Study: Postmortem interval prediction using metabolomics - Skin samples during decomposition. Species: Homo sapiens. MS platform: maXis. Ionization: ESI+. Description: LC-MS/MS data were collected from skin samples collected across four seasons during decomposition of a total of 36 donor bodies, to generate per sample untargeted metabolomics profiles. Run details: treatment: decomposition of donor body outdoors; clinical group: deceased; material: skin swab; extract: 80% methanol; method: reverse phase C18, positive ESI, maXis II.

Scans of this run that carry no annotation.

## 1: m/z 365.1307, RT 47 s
| 130.044 | 849 |
| 140.047 | 624 |
| 175.067 | 911 |
| 181.031 | 887 |
| 208.102 | 999 |
| 211.047 | 549 |
| 236.012 | 575 |
| 236.088 | 487 |
| 273.921 | 512 |
| 299.137 | 500 |

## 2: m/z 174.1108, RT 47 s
| 93.074 | 72 |
| 95.086 | 57 |
| 101.099 | 171 |
| 128.077 | 32 |
| 128.106 | 493 |
| 155.106 | 92 |
| 157.071 | 65 |
| 158.115 | 68 |
| 166.987 | 96 |
| 174.110 | 999 |

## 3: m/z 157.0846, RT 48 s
| 98.060 | 255 |
| 116.974 | 173 |
| 140.109 | 124 |
| 146.844 | 49 |
| 157.082 | 999 |

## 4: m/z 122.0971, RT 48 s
| 105.039 | 73 |
| 105.070 | 985 |
| 122.094 | 999 |

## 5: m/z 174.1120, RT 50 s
| 101.097 | 224 |
| 109.104 | 512 |
| 113.077 | 263 |
| 128.109 | 219 |
| 129.103 | 204 |
| 141.095 | 253 |
| 151.934 | 318 |
| 156.009 | 94 |
| 158.111 | 174 |
| 174.115 | 999 |

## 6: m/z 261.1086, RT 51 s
| 157.083 | 163 |
| 169.104 | 142 |
| 175.080 | 142 |
| 190.106 | 295 |
| 207.146 | 108 |
| 209.061 | 190 |
| 225.149 | 183 |
| 243.179 | 98 |
| 244.144 | 163 |
| 261.107 | 999 |

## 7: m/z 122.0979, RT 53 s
| 105.068 | 187 |
| 106.070 | 71 |
| 122.097 | 999 |

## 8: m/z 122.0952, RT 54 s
| 105.072 | 813 |
| 122.096 | 999 |

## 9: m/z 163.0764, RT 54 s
| 105.115 | 999 |

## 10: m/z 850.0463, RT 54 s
| 249.905 | 99 |
| 348.986 | 128 |
| 429.926 | 148 |
| 543.957 | 181 |
| 563.951 | 112 |
| 675.968 | 195 |
| 807.999 | 999 |
| 808.950 | 104 |
| 808.996 | 384 |
| 810.013 | 102 |

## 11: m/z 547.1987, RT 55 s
| 122.097 | 114 |
| 232.118 | 102 |
| 233.076 | 255 |
| 337.103 | 999 |
| 337.995 | 139 |
| 338.039 | 116 |
| 338.103 | 418 |
| 373.121 | 110 |
| 528.131 | 88 |
| 544.178 | 92 |

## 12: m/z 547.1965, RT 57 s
| 233.076 | 151 |
| 236.937 | 104 |
| 311.011 | 100 |
| 313.188 | 64 |
| 337.103 | 999 |
| 338.094 | 66 |
| 338.124 | 151 |
| 354.104 | 75 |
| 545.103 | 42 |

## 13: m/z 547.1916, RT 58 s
| 229.064 | 84 |
| 232.021 | 47 |
| 233.023 | 91 |
| 233.082 | 202 |
| 283.042 | 72 |
| 287.124 | 60 |
| 337.032 | 65 |
| 337.103 | 999 |
| 338.106 | 276 |
| 365.140 | 49 |

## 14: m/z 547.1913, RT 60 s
| 220.162 | 130 |
| 233.074 | 346 |
| 283.996 | 90 |
| 307.190 | 139 |
| 337.098 | 999 |
| 338.081 | 158 |
| 338.117 | 306 |
| 339.088 | 122 |
| 347.023 | 110 |
| 383.182 | 124 |

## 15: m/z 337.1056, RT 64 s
| 337.020 | 93 |
| 337.099 | 999 |

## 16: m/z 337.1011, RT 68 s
| 226.043 | 67 |
| 267.119 | 60 |
| 337.098 | 999 |

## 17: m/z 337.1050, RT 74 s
| 336.124 | 127 |
| 337.043 | 201 |
| 337.103 | 999 |
| 337.552 | 50 |

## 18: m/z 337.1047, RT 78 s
| 178.081 | 851 |
| 272.068 | 999 |
| 331.104 | 966 |

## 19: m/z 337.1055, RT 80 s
| 319.070 | 124 |
| 337.104 | 999 |

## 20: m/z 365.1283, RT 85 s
| 124.541 | 999 |
| 181.004 | 672 |
| 345.206 | 590 |

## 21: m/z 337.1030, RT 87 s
| 317.203 | 999 |

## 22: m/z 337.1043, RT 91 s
| 331.219 | 999 |
| 335.129 | 506 |

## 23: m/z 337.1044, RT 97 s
| 294.051 | 100 |
| 337.107 | 999 |

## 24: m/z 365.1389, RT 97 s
| 182.074 | 122 |
| 361.778 | 31 |
| 365.141 | 999 |

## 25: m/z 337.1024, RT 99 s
| 193.086 | 67 |
| 337.097 | 999 |

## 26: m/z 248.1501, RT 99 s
| 78.882 | 95 |
| 159.948 | 138 |
| 170.121 | 474 |
| 212.132 | 89 |
| 216.176 | 54 |
| 248.154 | 999 |

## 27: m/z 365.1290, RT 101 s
| 267.045 | 899 |
| 337.971 | 999 |

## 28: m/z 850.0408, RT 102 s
| 236.981 | 143 |
| 247.929 | 118 |
| 299.940 | 154 |
| 564.089 | 143 |
| 571.262 | 131 |
| 675.954 | 160 |
| 807.869 | 246 |
| 808.008 | 999 |
| 808.968 | 347 |
| 809.024 | 190 |

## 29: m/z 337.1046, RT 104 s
| 251.000 | 103 |
| 337.106 | 999 |

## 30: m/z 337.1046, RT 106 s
| 181.061 | 54 |
| 215.018 | 35 |
| 337.100 | 999 |

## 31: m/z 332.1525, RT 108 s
| 100.076 | 43 |
| 149.060 | 999 |
| 150.042 | 139 |
| 150.064 | 143 |
| 205.165 | 186 |
| 210.157 | 110 |
| 311.078 | 189 |
| 330.216 | 183 |

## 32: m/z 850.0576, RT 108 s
| 289.979 | 226 |
| 326.011 | 197 |
| 339.932 | 169 |
| 495.154 | 255 |
| 543.969 | 173 |
| 655.993 | 206 |
| 675.951 | 201 |
| 807.933 | 304 |
| 808.004 | 999 |
| 850.070 | 645 |

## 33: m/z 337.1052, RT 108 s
| 203.111 | 48 |
| 264.098 | 183 |
| 315.134 | 109 |
| 319.136 | 122 |
| 321.115 | 101 |
| 331.218 | 129 |
| 337.103 | 999 |

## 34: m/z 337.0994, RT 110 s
| 215.118 | 999 |
| 233.106 | 976 |

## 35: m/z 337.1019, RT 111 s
| 336.127 | 25 |
| 337.069 | 302 |
| 337.107 | 999 |

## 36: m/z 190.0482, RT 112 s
| 129.114 | 521 |
| 143.124 | 330 |
| 162.054 | 999 |

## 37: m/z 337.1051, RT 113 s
| 94.336 | 127 |
| 337.106 | 999 |

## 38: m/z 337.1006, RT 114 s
| 105.036 | 198 |
| 143.901 | 45 |
| 181.921 | 50 |
| 183.090 | 160 |
| 337.099 | 999 |

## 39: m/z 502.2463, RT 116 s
| 101.939 | 81 |
| 128.117 | 102 |
| 183.959 | 82 |
| 188.074 | 74 |
| 188.129 | 999 |
| 189.113 | 106 |
| 190.129 | 81 |
| 233.048 | 68 |
| 266.151 | 67 |
| 295.965 | 65 |

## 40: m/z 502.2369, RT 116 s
| 99.073 | 89 |
| 115.110 | 115 |
| 128.109 | 62 |
| 142.114 | 129 |
| 168.073 | 62 |
| 188.128 | 999 |
| 189.125 | 191 |
| 190.111 | 66 |
| 320.154 | 72 |
| 500.258 | 72 |

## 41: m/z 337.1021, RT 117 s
| 136.073 | 713 |
| 194.071 | 999 |
| 241.155 | 519 |
| 284.116 | 727 |

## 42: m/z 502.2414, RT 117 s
| 115.115 | 75 |
| 142.130 | 44 |
| 160.133 | 43 |
| 188.125 | 999 |
| 189.129 | 159 |
| 190.137 | 121 |
| 223.100 | 53 |
| 315.120 | 42 |
| 500.194 | 48 |

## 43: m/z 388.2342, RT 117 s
| 115.114 | 133 |
| 142.110 | 97 |
| 186.123 | 111 |
| 188.096 | 210 |
| 188.128 | 999 |
| 190.148 | 97 |
| 201.124 | 105 |
| 233.135 | 115 |
| 248.169 | 184 |
| 252.120 | 109 |

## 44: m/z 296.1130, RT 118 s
| 182.012 | 999 |
| 183.014 | 146 |
| 237.043 | 195 |
| 237.221 | 172 |
| 250.119 | 75 |
| 279.128 | 176 |
| 282.003 | 179 |

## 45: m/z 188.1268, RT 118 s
| 97.094 | 56 |
| 99.079 | 79 |
| 115.108 | 185 |
| 116.116 | 96 |
| 142.078 | 54 |
| 142.107 | 139 |
| 142.124 | 329 |
| 188.126 | 999 |

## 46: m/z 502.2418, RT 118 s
| 115.110 | 138 |
| 142.123 | 64 |
| 172.129 | 106 |
| 188.128 | 999 |
| 189.109 | 68 |
| 189.131 | 75 |
| 190.145 | 241 |
| 191.153 | 139 |
| 202.154 | 42 |

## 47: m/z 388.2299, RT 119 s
| 115.114 | 170 |
| 129.056 | 209 |
| 172.134 | 209 |
| 180.105 | 159 |
| 183.106 | 223 |
| 188.130 | 999 |
| 189.139 | 134 |
| 190.136 | 636 |
| 204.095 | 159 |
| 249.109 | 184 |

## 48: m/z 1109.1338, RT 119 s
| 142.108 | 87 |
| 188.095 | 68 |
| 188.126 | 999 |
| 190.139 | 792 |
| 453.941 | 97 |
| 921.898 | 148 |
| 922.008 | 659 |
| 922.822 | 74 |
| 923.007 | 328 |
| 923.834 | 62 |

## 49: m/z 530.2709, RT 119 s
| 105.033 | 107 |
| 115.115 | 118 |
| 149.050 | 117 |
| 163.149 | 88 |
| 188.067 | 90 |
| 188.128 | 999 |
| 189.139 | 230 |
| 190.139 | 655 |
| 191.138 | 189 |
| 340.153 | 86 |

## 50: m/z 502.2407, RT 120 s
| 112.102 | 60 |
| 115.106 | 53 |
| 142.124 | 77 |
| 172.117 | 91 |
| 172.138 | 92 |
| 188.127 | 695 |
| 189.125 | 65 |
| 190.141 | 999 |
| 191.150 | 115 |
| 246.136 | 54 |

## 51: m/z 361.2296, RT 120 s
| 142.097 | 231 |
| 142.129 | 453 |
| 163.075 | 843 |
| 172.116 | 315 |
| 172.138 | 226 |
| 174.075 | 266 |
| 188.121 | 999 |
| 189.132 | 293 |
| 190.141 | 613 |
| 260.125 | 333 |

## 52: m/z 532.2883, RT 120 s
| 142.123 | 106 |
| 169.041 | 69 |
| 172.084 | 102 |
| 172.127 | 158 |
| 188.054 | 66 |
| 188.128 | 689 |
| 190.142 | 999 |
| 191.141 | 119 |
| 211.069 | 91 |
| 218.132 | 70 |

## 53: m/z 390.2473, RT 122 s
| 128.076 | 51 |
| 130.114 | 50 |
| 156.146 | 48 |
| 182.155 | 68 |
| 188.125 | 108 |
| 190.145 | 999 |
| 196.132 | 58 |
| 208.128 | 53 |
| 262.163 | 65 |
| 271.142 | 52 |

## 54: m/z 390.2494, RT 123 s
| 84.083 | 92 |
| 172.128 | 140 |
| 172.138 | 155 |
| 173.123 | 90 |
| 181.059 | 95 |
| 184.127 | 103 |
| 188.097 | 110 |
| 190.146 | 999 |
| 203.108 | 128 |
| 204.069 | 94 |

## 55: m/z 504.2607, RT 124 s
| 172.139 | 389 |
| 190.071 | 407 |
| 190.144 | 999 |
| 191.140 | 224 |
| 202.139 | 154 |
| 212.093 | 163 |
| 231.169 | 174 |
| 249.093 | 195 |
| 343.128 | 174 |
| 345.092 | 282 |

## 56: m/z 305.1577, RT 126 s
| 143.870 | 999 |
| 174.032 | 757 |
| 203.094 | 635 |
| 210.154 | 877 |
| 230.118 | 575 |
| 242.100 | 590 |
| 270.156 | 696 |
| 286.172 | 620 |

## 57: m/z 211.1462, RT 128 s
| 105.036 | 106 |
| 149.049 | 78 |
| 149.063 | 89 |
| 165.108 | 60 |
| 165.133 | 91 |
| 180.959 | 63 |
| 193.084 | 74 |
| 193.131 | 661 |
| 194.137 | 166 |
| 211.146 | 999 |

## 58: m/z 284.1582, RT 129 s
| 99.033 | 594 |
| 114.021 | 880 |
| 114.071 | 714 |
| 115.065 | 999 |
| 177.092 | 547 |
| 177.161 | 737 |
| 181.162 | 594 |
| 229.061 | 594 |
| 249.153 | 702 |
| 265.243 | 606 |

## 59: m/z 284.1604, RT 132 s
| 114.048 | 112 |
| 114.068 | 396 |
| 115.066 | 238 |
| 163.131 | 106 |
| 193.126 | 156 |
| 205.125 | 130 |
| 225.132 | 108 |
| 247.232 | 120 |
| 265.105 | 116 |
| 284.161 | 999 |

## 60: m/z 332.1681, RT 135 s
| 100.046 | 150 |
| 125.102 | 150 |
| 146.044 | 797 |
| 149.058 | 357 |
| 154.126 | 173 |
| 172.138 | 157 |
| 188.985 | 125 |
| 240.157 | 220 |
| 286.170 | 604 |
| 332.171 | 999 |

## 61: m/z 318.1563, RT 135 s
| 106.039 | 95 |
| 132.026 | 178 |
| 143.063 | 95 |
| 151.066 | 114 |
| 187.126 | 127 |
| 197.088 | 135 |
| 202.151 | 129 |
| 226.144 | 132 |
| 272.148 | 147 |
| 318.157 | 999 |

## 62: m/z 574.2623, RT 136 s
| 214.134 | 143 |
| 260.117 | 226 |
| 260.150 | 999 |
| 261.115 | 109 |
| 262.158 | 396 |
| 299.103 | 92 |
| 332.176 | 97 |
| 337.070 | 77 |
| 337.113 | 195 |
| 365.137 | 116 |

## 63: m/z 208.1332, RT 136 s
| 89.023 | 86 |
| 106.063 | 41 |
| 131.091 | 54 |
| 162.120 | 181 |
| 178.125 | 64 |
| 190.113 | 183 |
| 191.122 | 73 |
| 208.130 | 999 |

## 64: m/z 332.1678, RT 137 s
| 100.043 | 279 |
| 116.074 | 127 |
| 146.045 | 396 |
| 149.060 | 392 |
| 205.138 | 96 |
| 216.162 | 92 |
| 240.162 | 153 |
| 286.134 | 132 |
| 286.167 | 341 |
| 332.170 | 999 |

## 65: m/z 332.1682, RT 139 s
| 100.037 | 131 |
| 146.045 | 926 |
| 147.048 | 158 |
| 149.061 | 737 |
| 150.053 | 108 |
| 179.111 | 123 |
| 250.146 | 103 |
| 286.169 | 316 |
| 330.179 | 119 |
| 332.167 | 999 |

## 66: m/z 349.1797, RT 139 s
| 172.125 | 230 |
| 177.125 | 191 |
| 180.057 | 202 |
| 185.088 | 184 |
| 245.066 | 209 |
| 258.121 | 184 |
| 286.211 | 227 |
| 288.175 | 191 |
| 347.204 | 202 |
| 349.175 | 999 |

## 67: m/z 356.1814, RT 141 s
| 114.064 | 349 |
| 164.047 | 62 |
| 166.104 | 71 |
| 223.104 | 71 |
| 264.169 | 72 |
| 309.160 | 83 |
| 336.183 | 68 |
| 341.173 | 63 |
| 350.164 | 82 |
| 356.182 | 999 |

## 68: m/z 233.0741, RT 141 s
| 94.065 | 285 |
| 142.069 | 214 |
| 186.157 | 186 |
| 187.078 | 198 |
| 188.090 | 174 |
| 195.150 | 170 |
| 214.140 | 127 |
| 217.059 | 178 |
| 217.112 | 135 |
| 233.077 | 999 |

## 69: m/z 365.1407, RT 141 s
| 144.028 | 140 |
| 204.085 | 137 |
| 217.091 | 137 |
| 218.980 | 129 |
| 226.074 | 161 |
| 244.131 | 167 |
| 266.141 | 175 |
| 344.133 | 129 |
| 347.195 | 142 |
| 365.144 | 999 |

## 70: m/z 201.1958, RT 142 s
| 86.100 | 366 |
| 138.060 | 174 |
| 168.819 | 179 |
| 184.141 | 174 |
| 184.167 | 336 |
| 184.861 | 98 |
| 201.200 | 999 |

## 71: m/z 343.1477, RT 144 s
| 105.019 | 146 |
| 118.082 | 155 |
| 123.041 | 192 |
| 142.084 | 149 |
| 143.074 | 131 |
| 151.071 | 194 |
| 163.074 | 999 |
| 188.122 | 144 |
| 311.081 | 136 |
| 326.178 | 161 |

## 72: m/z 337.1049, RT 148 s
| 134.063 | 755 |
| 192.072 | 653 |
| 198.134 | 691 |
| 277.120 | 679 |
| 295.190 | 755 |
| 310.087 | 704 |
| 320.184 | 794 |
| 321.182 | 807 |
| 335.133 | 653 |
| 335.172 | 999 |

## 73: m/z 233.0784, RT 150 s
| 154.127 | 608 |
| 172.098 | 959 |
| 181.097 | 715 |
| 186.118 | 621 |
| 189.126 | 715 |
| 198.147 | 999 |
| 199.095 | 959 |
| 214.102 | 715 |
| 215.031 | 797 |
| 217.119 | 905 |

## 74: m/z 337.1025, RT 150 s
| 107.078 | 645 |
| 128.040 | 614 |
| 165.128 | 656 |
| 176.103 | 708 |
| 190.106 | 832 |
| 202.134 | 604 |
| 248.086 | 531 |
| 257.133 | 531 |
| 275.090 | 999 |
| 335.194 | 572 |

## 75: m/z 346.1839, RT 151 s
| 114.055 | 144 |
| 138.094 | 112 |
| 142.050 | 200 |
| 148.059 | 117 |
| 174.081 | 169 |
| 286.163 | 118 |
| 307.048 | 112 |
| 326.191 | 112 |
| 327.190 | 115 |
| 346.188 | 999 |

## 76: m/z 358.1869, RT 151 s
| 128.043 | 186 |
| 157.061 | 210 |
| 163.075 | 363 |
| 167.084 | 396 |
| 172.060 | 999 |
| 173.064 | 295 |
| 209.127 | 183 |
| 323.171 | 207 |
| 342.182 | 270 |
| 356.164 | 172 |

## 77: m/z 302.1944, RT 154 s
| 148.047 | 529 |
| 161.100 | 437 |
| 184.142 | 470 |
| 197.155 | 529 |
| 214.117 | 453 |
| 239.085 | 604 |
| 243.142 | 437 |
| 244.197 | 596 |
| 266.174 | 999 |
| 300.163 | 613 |

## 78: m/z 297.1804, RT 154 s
| 104.067 | 76 |
| 180.142 | 88 |
| 191.166 | 185 |
| 261.154 | 172 |
| 279.108 | 80 |
| 279.168 | 115 |
| 279.203 | 76 |
| 279.225 | 93 |
| 295.173 | 77 |
| 297.180 | 999 |

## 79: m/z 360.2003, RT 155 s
| 128.071 | 80 |
| 157.061 | 99 |
| 163.073 | 337 |
| 173.134 | 69 |
| 174.076 | 695 |
| 184.130 | 66 |
| 280.196 | 71 |
| 314.186 | 193 |
| 358.226 | 67 |
| 360.201 | 999 |

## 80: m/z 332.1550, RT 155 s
| 146.037 | 279 |
| 149.031 | 127 |
| 149.060 | 999 |
| 199.114 | 135 |
| 208.163 | 107 |
| 215.149 | 115 |
| 243.210 | 151 |
| 254.162 | 113 |
| 298.126 | 131 |
| 330.254 | 185 |

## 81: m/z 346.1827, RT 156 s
| 114.060 | 229 |
| 160.035 | 141 |
| 163.041 | 139 |
| 163.071 | 145 |
| 164.076 | 237 |
| 189.096 | 159 |
| 243.117 | 203 |
| 300.187 | 211 |
| 310.188 | 213 |
| 346.187 | 999 |

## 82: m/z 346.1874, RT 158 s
| 160.058 | 304 |
| 175.066 | 235 |
| 175.095 | 999 |
| 185.129 | 233 |
| 268.205 | 204 |
| 270.202 | 330 |
| 301.174 | 171 |
| 327.242 | 204 |
| 328.248 | 348 |
| 346.188 | 469 |

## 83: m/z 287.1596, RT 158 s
| 93.074 | 96 |
| 100.077 | 119 |
| 123.060 | 91 |
| 142.075 | 98 |
| 172.063 | 142 |
| 173.079 | 90 |
| 174.074 | 105 |
| 192.092 | 101 |
| 242.165 | 121 |
| 287.163 | 999 |

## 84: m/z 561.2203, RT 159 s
| 213.043 | 117 |
| 231.046 | 84 |
| 249.063 | 190 |
| 387.131 | 999 |
| 388.128 | 142 |
| 405.144 | 69 |

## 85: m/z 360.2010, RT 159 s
| 101.037 | 166 |
| 140.104 | 138 |
| 163.076 | 861 |
| 167.101 | 218 |
| 172.062 | 184 |
| 174.078 | 503 |
| 174.125 | 144 |
| 202.145 | 142 |
| 264.147 | 136 |
| 360.201 | 999 |

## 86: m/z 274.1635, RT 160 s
| 114.052 | 277 |
| 142.057 | 143 |
| 160.062 | 924 |
| 200.132 | 99 |
| 212.167 | 122 |
| 228.143 | 251 |
| 229.164 | 142 |
| 256.196 | 140 |
| 258.169 | 179 |
| 274.162 | 999 |

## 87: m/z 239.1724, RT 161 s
| 100.117 | 36 |
| 105.035 | 32 |
| 108.038 | 45 |
| 110.080 | 36 |
| 147.082 | 37 |
| 163.076 | 83 |
| 176.083 | 30 |
| 194.134 | 42 |
| 221.166 | 167 |
| 239.175 | 999 |

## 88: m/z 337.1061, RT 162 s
| 83.062 | 319 |
| 130.119 | 403 |
| 143.103 | 277 |
| 150.043 | 393 |
| 158.125 | 288 |
| 179.039 | 999 |
| 183.148 | 277 |
| 237.101 | 267 |
| 317.211 | 372 |
| 335.179 | 424 |

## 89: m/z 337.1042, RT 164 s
| 105.034 | 60 |
| 111.081 | 59 |
| 143.108 | 56 |
| 145.107 | 64 |
| 168.096 | 51 |
| 194.109 | 57 |
| 291.137 | 62 |
| 319.123 | 54 |
| 335.208 | 55 |
| 337.105 | 999 |

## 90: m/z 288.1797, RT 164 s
| 86.059 | 631 |
| 101.059 | 999 |
| 155.100 | 640 |
| 174.056 | 789 |
| 174.075 | 965 |
| 180.111 | 745 |
| 210.147 | 763 |
| 228.155 | 789 |
| 254.133 | 631 |
| 269.206 | 780 |

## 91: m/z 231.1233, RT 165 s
| 139.116 | 449 |
| 167.066 | 343 |
| 167.102 | 999 |
| 173.116 | 687 |
| 184.172 | 343 |
| 185.113 | 449 |
| 196.100 | 431 |
| 212.140 | 325 |
| 213.087 | 418 |
| 214.145 | 556 |

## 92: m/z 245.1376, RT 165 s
| 95.055 | 145 |
| 97.103 | 172 |
| 160.075 | 145 |
| 182.108 | 175 |
| 191.072 | 257 |
| 199.186 | 181 |
| 227.107 | 208 |
| 228.158 | 999 |
| 229.148 | 163 |
| 245.134 | 863 |

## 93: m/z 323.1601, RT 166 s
| 128.079 | 154 |
| 164.060 | 431 |
| 165.078 | 260 |
| 166.029 | 169 |
| 182.079 | 999 |
| 206.118 | 205 |
| 231.149 | 183 |
| 269.104 | 154 |
| 306.140 | 265 |
| 307.161 | 190 |

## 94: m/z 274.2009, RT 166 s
| 95.073 | 71 |
| 146.046 | 218 |
| 153.126 | 58 |
| 196.175 | 67 |
| 203.134 | 53 |
| 228.159 | 57 |
| 233.142 | 63 |
| 258.206 | 57 |
| 272.169 | 105 |
| 274.201 | 999 |

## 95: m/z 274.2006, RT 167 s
| 110.098 | 41 |
| 119.090 | 35 |
| 171.097 | 43 |
| 173.104 | 43 |
| 184.132 | 51 |
| 188.093 | 40 |
| 241.140 | 49 |
| 241.167 | 36 |
| 256.191 | 53 |
| 274.199 | 999 |

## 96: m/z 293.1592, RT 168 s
| 109.098 | 217 |
| 173.114 | 315 |
| 229.137 | 193 |
| 253.090 | 134 |
| 264.174 | 133 |
| 275.149 | 999 |
| 276.131 | 140 |
| 277.099 | 163 |
| 291.152 | 154 |
| 291.181 | 150 |

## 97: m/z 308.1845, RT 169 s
| 118.091 | 36 |
| 176.140 | 29 |
| 183.113 | 42 |
| 192.052 | 28 |
| 200.134 | 32 |
| 290.122 | 33 |
| 290.174 | 191 |
| 291.173 | 39 |
| 306.158 | 40 |
| 308.185 | 999 |

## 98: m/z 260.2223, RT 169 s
| 107.050 | 154 |
| 111.051 | 156 |
| 123.067 | 164 |
| 147.041 | 178 |
| 196.124 | 178 |
| 225.142 | 160 |
| 242.094 | 154 |
| 242.138 | 310 |
| 243.142 | 170 |
| 260.225 | 999 |

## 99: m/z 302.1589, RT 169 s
| 102.036 | 562 |
| 102.057 | 748 |
| 107.085 | 491 |
| 114.024 | 491 |
| 148.061 | 923 |
| 149.045 | 551 |
| 173.116 | 731 |
| 184.137 | 590 |
| 284.155 | 999 |
| 300.227 | 704 |

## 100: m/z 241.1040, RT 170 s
| 109.097 | 29 |
| 133.102 | 35 |
| 137.095 | 30 |
| 164.083 | 58 |
| 168.143 | 43 |
| 169.121 | 33 |
| 181.070 | 30 |
| 183.108 | 39 |
| 189.077 | 38 |
| 241.105 | 999 |
